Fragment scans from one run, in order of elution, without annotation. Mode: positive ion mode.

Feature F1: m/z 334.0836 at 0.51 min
           m/z    intensidade
       130.065             70
       158.974            112
       176.984             67
       252.030             68
       270.042            671
       288.052            774
       293.058           1000
       294.063             85
       311.068            255
       334.084             62

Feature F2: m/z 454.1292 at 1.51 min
           m/z    intensidade
       183.102            107
       223.094            156
       255.031            268
       272.033            248
       272.079            137
       273.041            914
       413.264            115
       424.115            116
       437.122            293
       454.126           1000

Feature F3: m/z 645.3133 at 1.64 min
           m/z    intensidade
       223.063             44
       241.074            260
       257.069             50
       259.085            259
       389.162           1000
       390.166            115
       407.173            605
       408.176             72
       425.185            148
       443.194            191

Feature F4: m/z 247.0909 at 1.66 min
           m/z    intensidade
        62.982            333
        90.976             19
       121.101             12
       165.090             17
       183.101             14
       187.034             23
       201.112             41
       229.081            586
       230.084             32
       247.091           1000

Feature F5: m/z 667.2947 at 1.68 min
           m/z    intensidade
       263.056            191
       281.067            192
       299.077             63
       411.145             83
       429.155           1000
       430.158            150
       447.166            344
       448.170             51
       465.176            188
       483.187             30

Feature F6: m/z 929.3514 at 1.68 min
           m/z    intensidade
       229.081            165
       247.091            727
       337.031            138
       356.996            140
       358.004            144
       359.013           1000
       525.112            594
       543.123            645
       709.221            196
       727.230            146

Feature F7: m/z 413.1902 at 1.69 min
           m/z    intensidade
       182.117             37
       214.107             73
       245.096            239
       246.100             27
       349.194             65
       393.184           1000
       394.188            180

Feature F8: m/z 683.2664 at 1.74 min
           m/z    intensidade
       205.083            205
       207.099             72
       247.091             38
       279.028            313
       297.033             42
       315.042             35
       443.112             72
       445.127           1000
       446.130            141
       463.130             59

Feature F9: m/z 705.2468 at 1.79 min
           m/z    intensidade
       207.099            143
       245.075            105
       247.091            209
       317.003            139
       319.020            789
       335.014            110
       337.031            828
       485.120            433
       503.130           1000
       504.134            167

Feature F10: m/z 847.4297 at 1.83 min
           m/z    intensidade
       241.074            116
       247.091             65
       259.085            126
       389.163           1000
       390.164            117
       407.173            662
       408.177             78
       425.184            319
       443.194            507
       444.196             49

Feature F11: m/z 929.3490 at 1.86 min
           m/z    intensidade
       229.080            201
       247.091            813
       337.031            136
       358.005            144
       359.013           1000
       376.015            138
       525.112            598
       543.123            664
       709.221            172
       727.230            146

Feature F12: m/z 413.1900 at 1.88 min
           m/z    intensidade
       182.117             35
       214.107             67
       245.096            231
       246.099             24
       349.194             58
       393.184           1000
       394.188            161

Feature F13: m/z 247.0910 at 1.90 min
           m/z    intensidade
        62.982            335
        90.976             16
       121.101             13
       185.080             14
       187.034             20
       207.099             23
       229.081            556
       230.084             31
       247.091           1000

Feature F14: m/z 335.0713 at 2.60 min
           m/z    intensidade
       225.020            217
       253.015            241
       270.041            217
       271.024            171
       288.052            231
       289.033            150
       293.057            214
       294.041           1000
       312.052            167
       335.071            574

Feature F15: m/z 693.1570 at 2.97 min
           m/z    intensidade
       241.044             78
       293.008            161
       314.989            206
       333.000            185
       431.039            183
       473.086           1000
       474.089            143
       495.068            994
       496.071            127
       512.071             65

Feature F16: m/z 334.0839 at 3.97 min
           m/z    intensidade
       158.974             92
       205.049            103
       252.030             74
       270.042            732
       288.052            752
       293.058           1000
       294.061             87
       311.068            201
       317.137             58
       334.084            197

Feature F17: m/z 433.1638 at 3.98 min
           m/z    intensidade
       229.074             44
       236.058             39
       254.069            114
       272.080           1000
       273.083             63
       290.090            289
       295.096            114
       378.049             44
       392.066             81
       433.163            796

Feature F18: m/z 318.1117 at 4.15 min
           m/z    intensidade
       229.074             31
       236.058             38
       254.069            120
       272.080           1000
       273.084             55
       277.085             39
       278.175             34
       290.090            290
       295.096            200
       318.110             24

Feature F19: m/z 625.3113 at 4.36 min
           m/z    intensidade
       217.080            261
       249.106            806
       261.106            159
       293.132             95
       337.158           1000
       367.169            101
       369.184            708
       531.250             88
       563.275            492
       595.302            269

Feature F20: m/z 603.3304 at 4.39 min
           m/z    intensidade
       163.072            331
       165.088            203
       177.088            817
       195.098            379
       207.098           1000
       225.109            113
       239.125            204
       283.151            560
       301.161            210
       315.176             98

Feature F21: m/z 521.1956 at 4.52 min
           m/z    intensidade
       177.088             99
       207.098             76
       261.106            177
       337.159           1000
       338.161             76
       385.160             40
       459.159            374
       460.161             43
       491.185            173
       503.296             54

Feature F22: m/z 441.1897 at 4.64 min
           m/z    intensidade
        57.034            168
        81.070             79
       109.065            206
       147.080             92
       173.059             81
       174.067            252
       209.044            112
       353.174             87
       369.205            171
       441.187           1000

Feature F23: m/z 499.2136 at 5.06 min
           m/z    intensidade
       109.028            179
       163.072            591
       177.088           1000
       207.098            393
       255.098            111
       299.088            159
       329.098            737
       361.124            365
       375.140            195
       405.151            834

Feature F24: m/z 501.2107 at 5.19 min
           m/z    intensidade
        57.070            510
        95.085            254
       133.101            312
       137.096            290
       153.054            468
       161.096            451
       274.083            399
       275.090           1000
       276.094            287
       501.207            760

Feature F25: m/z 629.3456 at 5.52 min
           m/z    intensidade
       177.088           1000
       178.092             38
       207.098            983
       208.102             48
       253.140             55
       269.135             26
       283.151            500
       284.154             37
       301.161             89
       315.177             21

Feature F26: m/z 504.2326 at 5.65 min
           m/z    intensidade
       299.088           1000
       300.091             86
       463.208            738
       464.211            115

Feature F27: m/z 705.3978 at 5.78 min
           m/z    intensidade
       177.088            863
       207.098           1000
       208.102             48
       253.140             56
       269.135             45
       283.151            604
       284.153             46
       301.161            153
       359.203             45
       377.213             80

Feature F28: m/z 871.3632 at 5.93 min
           m/z    intensidade
       275.091             77
       296.065            310
       297.071             59
       325.068             28
       433.161            165
       434.165             23
       461.192           1000
       462.196            136

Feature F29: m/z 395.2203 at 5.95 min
           m/z    intensidade
        69.070            601
       107.049            264
       121.101            210
       145.064            187
       163.111            379
       203.106            515
       219.101            822
       287.127            228
       367.226            449
       395.223           1000

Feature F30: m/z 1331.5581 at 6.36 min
           m/z    intensidade
       296.065           1000
       297.069            198
       459.176            459
       460.180            149

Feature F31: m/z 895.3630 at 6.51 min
           m/z    intensidade
       296.065           1000
       297.070            109
       459.176            400
       460.180             55

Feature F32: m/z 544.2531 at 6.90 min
           m/z    intensidade
       302.102             27
       304.117             31
       332.112           1000
       333.115            102
       350.122            469
       351.125             48

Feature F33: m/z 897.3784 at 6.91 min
           m/z    intensidade
       295.057             37
       296.065           1000
       297.069            230
       298.073             31
       459.177            296
       460.180             77
       461.192            260
       462.195             33
       623.295             64
       897.378            122

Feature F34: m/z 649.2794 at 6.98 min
           m/z    intensidade
       608.253           1000
       609.255            205
       626.262             26
       649.278            177

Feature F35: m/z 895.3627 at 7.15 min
           m/z    intensidade
       295.057             25
       296.064           1000
       297.070            172
       459.176            280
       460.180             45
       621.279             58
       895.362             64

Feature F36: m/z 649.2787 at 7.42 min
           m/z    intensidade
       608.253           1000
       609.255            208
       626.263             23
       649.279            191

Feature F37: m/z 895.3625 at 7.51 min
           m/z    intensidade
       295.057             25
       296.065           1000
       297.070            145
       459.176            212
       460.180             28
       621.280             38
       895.363             65

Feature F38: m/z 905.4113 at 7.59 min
           m/z    intensidade
        69.070             74
       107.049             48
       131.049             51
       163.111             48
       231.065             63
       257.080            260
       273.075             28
       274.083            130
       275.091           1000
       276.094             76

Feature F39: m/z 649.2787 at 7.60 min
           m/z    intensidade
       275.091            101
       608.253           1000
       609.255            186
       626.262             23
       649.279            202

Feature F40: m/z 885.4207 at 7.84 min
           m/z    intensidade
        71.085             28
        99.080             34
       608.253           1000
       609.255            225
       626.262             23
       649.278            220
       650.281             58

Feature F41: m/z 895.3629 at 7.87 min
           m/z    intensidade
       295.057             22
       296.064           1000
       297.070            122
       459.176            151
       460.179             20

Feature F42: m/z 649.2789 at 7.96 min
           m/z    intensidade
       608.253           1000
       609.255            213
       626.263             22
       649.279            201

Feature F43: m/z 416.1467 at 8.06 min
           m/z    intensidade
       200.091            141
       352.104             81
       370.115            655
       371.118             75
       375.120            339
       376.123             49
       393.131           1000
       394.133            139
       398.267            136
       416.146            316

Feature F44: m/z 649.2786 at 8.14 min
           m/z    intensidade
       608.253           1000
       609.255            206
       626.263             23
       649.278            151

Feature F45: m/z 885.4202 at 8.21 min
           m/z    intensidade
        71.085             26
        99.080             31
       608.252           1000
       609.254            244
       626.262             22
       649.278            213
       650.281             56

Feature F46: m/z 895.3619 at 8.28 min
           m/z    intensidade
       295.057             23
       296.064           1000
       297.070            158
       459.176            260
       460.180             39
       593.285             21
       621.279             24
       895.362             79

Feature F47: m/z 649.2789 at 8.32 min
           m/z    intensidade
       608.253           1000
       609.255            194
       626.263             25
       649.279            210

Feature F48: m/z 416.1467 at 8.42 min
           m/z    intensidade
       200.091             67
       271.205             59
       352.104             82
       370.115            641
       371.118             68
       375.120            339
       393.131           1000
       394.134            125
       398.267             71
       416.147            316

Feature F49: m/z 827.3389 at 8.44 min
           m/z    intensidade
       184.073             20
       282.145             38
       299.148             94
       608.253           1000
       609.255            229
       626.263             23
       649.279            198
       650.281             49
       827.338            205

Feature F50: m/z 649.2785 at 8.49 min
           m/z    intensidade
       608.253           1000
       609.255            206
       626.262             23
       649.278            130

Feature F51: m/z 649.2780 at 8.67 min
           m/z    intensidade
       608.253           1000
       609.255            195
       626.263             22
       649.279            201

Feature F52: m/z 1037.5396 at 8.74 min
           m/z    intensidade
       184.073            197
       518.206            168
       608.252            705
       649.278            176
       671.312            168
       689.321            151
       742.361            693
       743.364            146
       760.370           1000
       761.373            213

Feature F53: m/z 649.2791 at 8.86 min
           m/z    intensidade
       608.253           1000
       609.255            198
       626.262             22
       649.278            191

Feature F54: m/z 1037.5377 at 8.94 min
           m/z    intensidade
       184.073            217
       518.206            172
       608.253            687
       649.277            155
       671.312            164
       689.321            146
       742.361            711
       743.365            149
       760.371           1000
       761.374            221

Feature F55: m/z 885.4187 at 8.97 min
           m/z    intensidade
       608.253           1000
       609.255            237
       626.263             23
       649.278            122
       650.281             34

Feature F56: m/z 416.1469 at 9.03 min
           m/z    intensidade
        58.065            120
       200.091            116
       352.104             85
       370.115            655
       371.118             70
       375.120            391
       393.131           1000
       394.134            137
       398.267            119
       416.147            723

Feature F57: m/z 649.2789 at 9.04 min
           m/z    intensidade
       608.253           1000
       609.255            184
       626.263             22
       649.279            158

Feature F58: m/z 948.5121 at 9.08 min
           m/z    intensidade
        99.080             45
       109.028             73
       280.130             45
       282.146            264
       298.141            112
       299.148            127
       608.252             57
       613.231            131
       907.401           1000
       908.404            415

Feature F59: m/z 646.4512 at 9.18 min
           m/z    intensidade
       161.059            195
       175.075            283
       203.070            633
       221.080            419
       249.075            268
       277.143            847
       305.138            462
       351.215            213
       379.210            591
       606.257           1000

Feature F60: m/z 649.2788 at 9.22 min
           m/z    intensidade
       608.252           1000
       609.254            190
       626.263             22
       649.279            222

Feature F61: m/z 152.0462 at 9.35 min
           m/z    intensidade
        88.004            432
        89.002            119
        97.009            181
        98.007             55
       100.014             76
       111.020           1000
       112.018            267
       115.964            104
       133.974             65
       138.980             58

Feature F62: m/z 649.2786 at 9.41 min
           m/z    intensidade
       608.253           1000
       609.255            209
       626.262             22
       649.278            219

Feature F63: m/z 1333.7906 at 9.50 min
           m/z    intensidade
       392.138             31
       413.151             36
       608.252           1000
       609.254            182
       626.337             24
       649.278            285
       650.281             57
       846.552             52
       894.574            276
       895.577             84

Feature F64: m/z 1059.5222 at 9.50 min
           m/z    intensidade
       236.089            133
       282.146            130
       450.260            376
       523.186            135
       608.253            527
       617.268            132
       648.244            591
       649.268            152
       800.363            117
      1059.521           1000

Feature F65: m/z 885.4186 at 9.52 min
           m/z    intensidade
       608.253           1000
       609.255            223
       626.263             22
       649.278            112
       650.282             28

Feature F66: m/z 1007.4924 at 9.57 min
           m/z    intensidade
       306.278             29
       308.294             31
       607.261             21
       608.253           1000
       609.255            207
       626.262             29
       649.278            288
       650.281             62
       713.407             28

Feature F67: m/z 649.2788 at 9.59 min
           m/z    intensidade
       608.253           1000
       609.255            181
       626.262             22
       649.279            240

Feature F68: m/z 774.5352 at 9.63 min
           m/z    intensidade
       184.073            365
       257.080            405
       275.091            439
       303.086            694
       321.096           1000
       359.147            412
       367.101            453
       377.158            726
       423.164            368
       433.221            743

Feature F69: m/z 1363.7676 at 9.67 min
           m/z    intensidade
       412.156            235
       484.213            286
       502.224            218
       525.240            131
       608.252            154
       697.310            110
       769.384            123
       841.441            198
       912.491            172
      1363.765           1000

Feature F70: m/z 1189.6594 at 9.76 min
           m/z    intensidade
       518.206             52
       529.198            198
       545.193             86
       608.251             65
       671.312            282
       689.322            219
       712.337             74
       742.361            142
       760.371           1000
       761.373            200

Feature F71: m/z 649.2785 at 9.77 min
           m/z    intensidade
       608.253           1000
       609.255            186
       626.263             24
       649.279            238

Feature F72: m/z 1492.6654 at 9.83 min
           m/z    intensidade
       606.255             37
       607.259             27
       608.252           1000
       609.254            146
       649.278            248
       650.281             40
       939.354             49
       940.344            668
       941.346            129
      1492.665            451

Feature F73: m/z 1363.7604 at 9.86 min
           m/z    intensidade
       412.156            335
       430.166            105
       484.213            361
       502.224            262
       525.239            170
       697.311            116
       769.383            128
       841.441            200
       912.490            167
      1363.765           1000

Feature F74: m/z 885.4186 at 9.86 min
           m/z    intensidade
       608.252           1000
       609.254            218
       649.278            118
       650.280             28

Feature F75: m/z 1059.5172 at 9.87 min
           m/z    intensidade
       236.089            183
       282.146            123
       299.148            121
       450.260            433
       523.183            165
       608.253            597
       648.244            633
       649.269            174
       765.349            136
      1059.521           1000

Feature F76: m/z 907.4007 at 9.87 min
           m/z    intensidade
       280.130             88
       282.146            464
       283.149             50
       298.140            216
       299.148            220
       372.086             36
       608.252             73
       613.231            206
       614.233             47
       907.400           1000

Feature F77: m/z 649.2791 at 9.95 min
           m/z    intensidade
       608.253           1000
       609.255            194
       626.262             26
       649.279            232

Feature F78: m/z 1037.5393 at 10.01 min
           m/z    intensidade
       518.206            191
       529.197            148
       608.253            684
       609.255            129
       649.278            178
       671.312            203
       689.322            172
       742.361            721
       760.371           1000
       761.374            189

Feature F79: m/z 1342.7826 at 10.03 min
           m/z    intensidade
       412.156            703
       484.213            833
       501.216            310
       502.224            557
       525.240            332
       608.252            302
       841.441            506
       842.445            278
       912.492           1000
       913.493            637

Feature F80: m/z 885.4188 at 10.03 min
           m/z    intensidade
       608.253           1000
       609.255            211
       626.262             21
       649.279            127
       650.281             30

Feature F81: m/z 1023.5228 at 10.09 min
           m/z    intensidade
       608.253           1000
       609.255            514
       610.259            112
       649.278            227
       650.278            137
       657.294            136
       675.305            109
       728.345            386
       729.345            117
       746.356            620

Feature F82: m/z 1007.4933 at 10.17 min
           m/z    intensidade
       608.253           1000
       609.255            205
       626.262             28
       649.279            295
       650.281             65
       713.409             21

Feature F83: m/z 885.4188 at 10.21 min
           m/z    intensidade
       608.252           1000
       609.254            247
       626.263             25
       649.278            127
       650.281             34

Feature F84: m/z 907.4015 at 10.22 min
           m/z    intensidade
       280.130             77
       282.146            419
       283.149             42
       298.140            180
       299.148            187
       372.086             38
       608.253             60
       613.231            200
       614.233             47
       907.401           1000

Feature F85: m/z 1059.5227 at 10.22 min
           m/z    intensidade
       236.089            127
       282.146            121
       299.148            126
       450.260            357
       523.185            146
       608.253            469
       648.244            599
       649.269            140
       800.365            107
      1059.521           1000

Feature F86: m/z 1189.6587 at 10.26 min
           m/z    intensidade
       278.174             75
       529.197            271
       545.194            104
       671.312            393
       672.318             74
       689.322            229
       712.337             82
       742.360            165
       760.371           1000
       761.374            191

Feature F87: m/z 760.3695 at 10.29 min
           m/z    intensidade
        86.096             83
       125.000             32
       184.073           1000
       334.109             34
       529.198            117
       545.193             42
       671.312            109
       689.322             86
       742.362             38
       760.371            274

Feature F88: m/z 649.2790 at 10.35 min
           m/z    intensidade
       608.253           1000
       609.255            191
       626.261             25
       649.279            242

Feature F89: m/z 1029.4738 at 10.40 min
           m/z    intensidade
       282.146            246
       333.181            178
       608.252            396
       613.230            380
       631.240            406
       636.273            254
       708.280           1000
       709.284            232
       752.305            502
      1029.475            912

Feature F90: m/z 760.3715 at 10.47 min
           m/z    intensidade
        86.096             88
       125.000             40
       184.073           1000
       334.109             53
       529.198            142
       545.192             56
       671.312            119
       689.321             88
       742.363             53
       760.370            285

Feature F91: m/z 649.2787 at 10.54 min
           m/z    intensidade
       495.264             22
       608.253           1000
       609.255            172
       626.262             28
       649.279            236

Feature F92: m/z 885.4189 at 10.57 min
           m/z    intensidade
       251.091             21
       278.174             31
       608.252           1000
       609.254            222
       626.262             22
       649.278            199
       650.281             52

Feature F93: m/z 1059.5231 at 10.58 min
           m/z    intensidade
       236.089            161
       282.146            128
       299.148            154
       450.260            448
       523.185            190
       608.253            580
       648.244            721
       649.265            193
       765.350            139
      1059.521           1000

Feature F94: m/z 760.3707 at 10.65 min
           m/z    intensidade
        86.096             94
       184.073           1000
       334.109             48
       529.198            163
       545.194             80
       671.313            156
       672.317             47
       689.322             87
       742.362             47
       760.371            255

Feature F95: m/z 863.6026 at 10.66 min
           m/z    intensidade
       278.174            863
       279.178             71
       362.187            172
       418.250            417
       474.312           1000
       475.315            172
       530.375            447
       531.378             87
       586.437            481
       587.440            103

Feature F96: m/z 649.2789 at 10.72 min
           m/z    intensidade
       608.253           1000
       608.418             85
       609.255            183
       626.263             32
       649.278            253

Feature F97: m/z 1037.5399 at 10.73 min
           m/z    intensidade
       518.206            182
       529.198            156
       608.253            642
       649.278            174
       671.312            180
       689.322            154
       742.361            711
       743.364            143
       760.371           1000
       761.374            189

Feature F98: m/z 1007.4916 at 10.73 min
           m/z    intensidade
       608.253           1000
       609.255            201
       626.262             26
       649.279            279
       650.282             63

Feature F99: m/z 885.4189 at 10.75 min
           m/z    intensidade
       608.253           1000
       609.255            218
       626.263             22
       649.279            248
       650.282             62

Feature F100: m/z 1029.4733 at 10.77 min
           m/z    intensidade
       282.146            272
       333.181            167
       608.252            484
       613.231            411
       631.241            379
       636.273            250
       708.280           1000
       709.283            230
       752.305            454
      1029.479            726

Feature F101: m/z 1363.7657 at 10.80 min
           m/z    intensidade
       412.156            335
       430.167             96
       484.213            412
       502.224            237
       525.242            132
       697.314             98
       769.383             99
       841.440            178
       912.490            187
      1363.765           1000

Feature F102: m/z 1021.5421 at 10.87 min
           m/z    intensidade
       606.258             27
       608.253           1000
       609.255            194
       626.263             29
       649.279            285
       650.281             66
       744.374             65
       760.372             39

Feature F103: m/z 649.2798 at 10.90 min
           m/z    intensidade
       608.253           1000
       609.255            219
       626.259             25
       649.279            277

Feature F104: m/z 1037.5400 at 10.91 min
           m/z    intensidade
       518.206            188
       529.198            160
       608.253            700
       649.278            190
       671.312            218
       689.322            160
       742.361            734
       743.364            122
       760.371           1000
       761.374            179

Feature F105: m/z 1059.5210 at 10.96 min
           m/z    intensidade
       236.089            155
       282.146            137
       299.148            139
       450.260            433
       523.185            170
       608.253            550
       648.244            672
       649.265            171
       765.350            132
      1059.522           1000

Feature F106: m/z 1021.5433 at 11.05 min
           m/z    intensidade
       306.278             23
       606.254             26
       607.262             28
       608.253           1000
       609.255            201
       626.263             32
       649.279            270
       650.280             60
       744.376             59
       760.372             33

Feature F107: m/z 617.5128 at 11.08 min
           m/z    intensidade
        67.054            322
        69.070            273
        81.070            524
        83.085            187
        93.070            202
        95.085            493
        97.101            178
       109.101            270
       121.101            181
       617.520           1000

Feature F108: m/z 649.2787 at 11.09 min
           m/z    intensidade
       608.253           1000
       609.255            181
       626.265             37
       649.279            267

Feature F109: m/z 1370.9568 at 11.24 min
           m/z    intensidade
       383.139            122
       439.202            400
       495.265           1000
       496.268            298
       551.327            575
       552.331            208
       607.389            451
       608.393            163
       663.451            635
       664.455            242

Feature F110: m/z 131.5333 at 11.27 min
           m/z    intensidade
        86.096             42
        87.004            192
        88.004            332
        97.009            223
       110.020            209
       111.020           1000
       112.018            245
       113.964             77
       115.964            103
       120.025             95

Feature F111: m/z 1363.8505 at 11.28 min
           m/z    intensidade
       412.157             33
       484.212             34
       502.223             21
       701.407           1000
       702.411            168
       912.486             23

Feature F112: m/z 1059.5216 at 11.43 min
           m/z    intensidade
       236.089            150
       282.146            134
       299.148            134
       450.260            451
       523.185            186
       608.253            596
       648.244            715
       649.266            170
       800.364            137
      1059.522           1000

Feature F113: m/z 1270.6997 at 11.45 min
           m/z    intensidade
       606.256             27
       607.258             21
       608.253           1000
       609.255            150
       626.263             29
       649.279            269
       650.282             49
      1270.695             22

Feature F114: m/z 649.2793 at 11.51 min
           m/z    intensidade
        69.956             35
       608.253           1000
       609.255            205
       626.265             35
       649.279            237

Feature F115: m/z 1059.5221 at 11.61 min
           m/z    intensidade
       236.089            146
       282.146            125
       299.148            127
       450.260            448
       523.185            168
       608.253            575
       648.244            671
       649.270            165
       765.349            127
      1059.522           1000

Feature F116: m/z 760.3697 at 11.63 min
           m/z    intensidade
        86.096             99
       184.073           1000
       334.109             86
       416.138             70
       529.198            223
       545.193            102
       570.225             72
       671.313            224
       689.323            135
       760.371            370

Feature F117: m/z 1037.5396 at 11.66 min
           m/z    intensidade
       518.206            178
       529.198            178
       608.253            648
       609.255            133
       649.279            178
       671.312            195
       689.322            169
       742.361            707
       760.371           1000
       761.374            190

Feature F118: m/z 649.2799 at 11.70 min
           m/z    intensidade
       608.253           1000
       609.255            192
       626.260             31
       649.278            262

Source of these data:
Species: Alternaria
Acquired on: Q Exactive
Run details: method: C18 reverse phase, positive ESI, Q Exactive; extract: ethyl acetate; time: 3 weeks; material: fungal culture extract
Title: Chemical and Genetic Fungal Diversity
Repository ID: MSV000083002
